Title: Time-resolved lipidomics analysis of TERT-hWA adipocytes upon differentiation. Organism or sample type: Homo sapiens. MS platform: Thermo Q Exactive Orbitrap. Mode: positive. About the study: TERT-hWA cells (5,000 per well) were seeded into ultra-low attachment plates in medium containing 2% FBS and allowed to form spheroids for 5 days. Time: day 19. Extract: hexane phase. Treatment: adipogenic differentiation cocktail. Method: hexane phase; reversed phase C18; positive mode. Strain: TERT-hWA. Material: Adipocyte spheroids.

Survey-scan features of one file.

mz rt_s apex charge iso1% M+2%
334.2952 143 4.1e4 - - -
378.9298 143 2.6e4 - - -
299.2582 143 2.1e4 - - -
283.8902 143 1.6e4 - - -
584.4375 146 1.2e5 - - -
480.3538 146 8.2e4 - - -
307.1905 146 5.0e4 - - -
463.3032 146 4.8e4 - - -
385.2927 146 4.0e4 - - -
316.9391 146 3.0e4 - - -
292.1505 146 2.9e4 - - -
441.3213 146 2.7e4 - - -
271.1695 146 1.8e4 - - -
338.2176 146 1.6e4 - - -
262.8882 149 6.8e4 - - -
419.2774 149 5.9e4 - - -
281.8428 149 1.9e4 - - -
820.5984 149 1.9e4 - - -
457.2782 149 1.8e4 - - -
396.7554 149 1.8e4 - - -
319.2846 151 2.5e5 1 17 -
368.2800 151 2.3e5 1 23 -
340.2486 151 2.1e5 1 18 -
540.4116 151 1.7e5 1 25 -
397.2952 151 1.5e5 1 33 -
308.2223 151 1.4e5 - - -
306.8520 151 6.2e4 - - -
311.2215 151 5.7e4 - - -
341.2665 151 5.4e4 - - -
776.5739 151 4.8e4 - - -
404.8394 151 3.2e4 - - -
406.8363 151 2.6e4 - - -
271.1540 151 2.5e4 - - -
348.2748 151 1.8e4 - - -
256.1546 151 1.6e4 - - -
294.8661 154 7.5e4 - - -
732.5477 154 6.9e4 - - -
265.1804 154 6.2e4 - - -
353.2689 154 4.5e4 - - -
481.3571 154 2.9e4 - - -
338.8490 154 2.8e4 - - -
352.2483 154 2.3e4 - - -
442.3367 154 2.3e4 - - -
408.7810 154 1.9e4 - - -
491.3752 154 1.8e4 - - -
462.1472 154 1.5e4 - - -
496.3852 157 2.3e5 1 28 -
360.2300 157 2.0e5 - - -
375.2509 157 7.4e4 - - -
346.8806 157 6.5e4 - - -
414.8683 157 5.2e4 - - -
530.3698 157 3.0e4 - - -
560.4165 157 2.9e4 - - -
285.2428 157 2.5e4 - - -
276.2618 157 2.5e4 - - -
570.4237 157 2.1e4 - - -
368.8100 157 1.9e4 - - -
354.3006 159 2.3e5 1 22 -
326.2693 159 1.9e5 1 20 -
331.2244 159 1.3e5 - - -
688.5216 159 1.1e5 - - -
300.8225 159 2.2e4 - - -
565.3542 159 2.1e4 - - -
309.2835 159 1.8e4 - - -
422.8094 159 1.8e4 - - -
514.3766 159 1.6e4 - - -
452.3586 162 2.5e5 1 26 -
644.4954 162 1.5e5 1 36 -
486.3435 162 6.9e4 - - -
516.3904 162 4.9e4 - - -
356.9478 162 2.2e4 - - -
302.2694 162 1.6e4 - - -
299.2220 165 5.6e4 - - -
472.3642 165 5.0e4 - - -
346.0098 165 2.6e4 - - -
421.3177 165 1.6e4 - - -
600.4691 168 2.1e5 1 36 -
658.5110 168 7.2e4 1 33 -
442.3173 168 6.8e4 - - -
295.2267 168 3.8e4 - - -
348.8778 168 2.4e4 - - -
408.3326 170 2.7e5 1 22 -
436.3639 170 5.5e4 - - -
428.3377 170 5.0e4 - - -
438.3437 170 4.6e4 - - -
554.4271 170 3.8e4 - - -
470.3499 170 2.8e4 - - -
456.3688 170 1.8e4 - - -
321.2427 173 6.8e4 - - -
412.3427 173 6.7e4 - - -
384.3113 173 5.3e4 - - -
588.4115 173 4.6e4 - - -
615.4876 173 3.9e4 - - -
566.8149 173 1.7e4 - - -
271.1699 173 1.7e4 - - -
293.2106 173 1.4e4 - - -
648.4691 176 8.5e4 - - -
398.2906 176 5.9e4 - - -
426.3225 176 3.8e4 - - -
510.4009 178 5.9e4 - - -
571.4617 178 5.8e4 - - -
335.2216 178 2.1e4 - - -
350.2908 178 2.1e4 - - -
372.3478 178 1.8e4 - - -
318.2430 178 1.7e4 - - -
300.2782 178 1.7e4 - - -
364.3061 181 2.9e5 1 22 -
604.4428 181 1.6e5 - - -
392.3375 181 8.3e4 - - -
386.2908 181 8.1e4 - - -
544.3855 181 5.5e4 - - -
390.7993 181 1.8e4 - - -
480.1580 184 2.0e5 1 38 28
323.2218 184 9.2e4 - - -
485.1134 184 3.7e4 - - -
287.1545 184 3.3e4 - - -
321.2062 184 1.9e4 - - -
463.1314 186 1.4e5 1 41 26
466.3748 186 7.6e4 - - -
500.3592 186 7.1e4 - - -
285.3349 186 2.8e4 - - -
445.1206 186 2.5e4 - - -
370.3684 186 1.5e4 - - -
560.4167 189 2.9e5 1 32 -
363.3108 189 1.2e5 - - -
746.5631 189 2.1e4 - - -
432.2810 189 1.6e4 - - -
320.2799 192 1.2e5 - - -
348.3112 192 1.0e5 - - -
530.3697 192 8.0e4 - - -
329.2452 192 5.7e4 - - -
303.2534 192 4.7e4 - - -
702.5372 192 3.4e4 - - -
289.2528 192 2.9e4 - - -
297.0828 192 2.6e4 - - -
336.2906 192 2.2e4 - - -
290.2774 192 1.9e4 - - -
287.2007 192 1.7e4 - - -
543.3418 192 1.5e4 - - -
422.3484 194 8.0e4 - - -
468.3336 194 1.6e4 - - -
319.2847 197 2.6e5 - - -
334.3318 197 1.5e5 - - -
456.3328 197 8.9e4 - - -
341.2667 197 3.0e4 - - -
453.3417 197 2.1e4 - - -
273.2213 197 1.9e4 - - -
294.1701 197 1.9e4 - - -
432.8383 197 1.5e4 - - -
364.8505 197 1.4e4 - - -
422.8096 200 1.7e4 - - -
292.2850 202 2.8e5 1 16 -
356.3890 202 4.7e4 - - -
298.2453 202 1.7e4 - - -
474.8237 202 1.6e4 - - -
408.2304 205 2.0e5 - - -
412.3064 205 8.9e4 - - -
500.3956 205 5.8e4 - - -
356.3164 205 3.1e4 - - -
365.8160 205 2.0e4 - - -
309.2836 205 1.9e4 - - -
288.9222 208 1.6e5 - - -
420.3327 208 1.4e5 - - -
378.3219 208 8.3e4 - - -
448.3641 208 5.9e4 - - -
371.1018 208 5.8e4 - - -
411.1726 208 4.0e4 - - -
466.4109 208 3.6e4 - - -
403.1279 208 3.3e4 - - -
540.8151 208 1.6e4 - - -
452.3376 211 6.4e4 - - -
350.2178 211 1.5e4 - - -
337.2352 213 1.7e5 - - -
456.2305 213 9.8e4 1 21 -
436.3641 213 1.9e4 - - -
332.2799 216 2.5e5 1 20 -
428.1994 216 3.0e4 - - -
562.8177 216 1.8e4 - - -
456.3691 219 9.3e4 - - -
368.2801 219 5.9e4 - - -
682.3642 219 5.3e4 - - -
380.2801 219 4.8e4 - - -
396.3116 219 4.6e4 - - -
335.2217 219 4.5e4 - - -
331.2032 219 2.1e4 - - -
283.1495 219 1.9e4 - - -
336.2384 219 1.9e4 - - -
276.1810 219 1.5e4 - - -
344.2800 219 1.5e4 - - -
395.3566 221 9.6e4 - - -
422.3848 221 8.7e4 - - -
362.3270 221 2.5e4 - - -
256.8509 221 2.1e4 - - -
480.4264 221 2.0e4 - - -
293.1736 221 1.6e4 - - -
576.8446 224 1.7e4 - - -
416.8654 226 1.8e4 - - -
716.5527 229 4.8e4 - - -
672.5266 232 9.1e4 1 28 -
450.3219 232 5.8e4 - - -
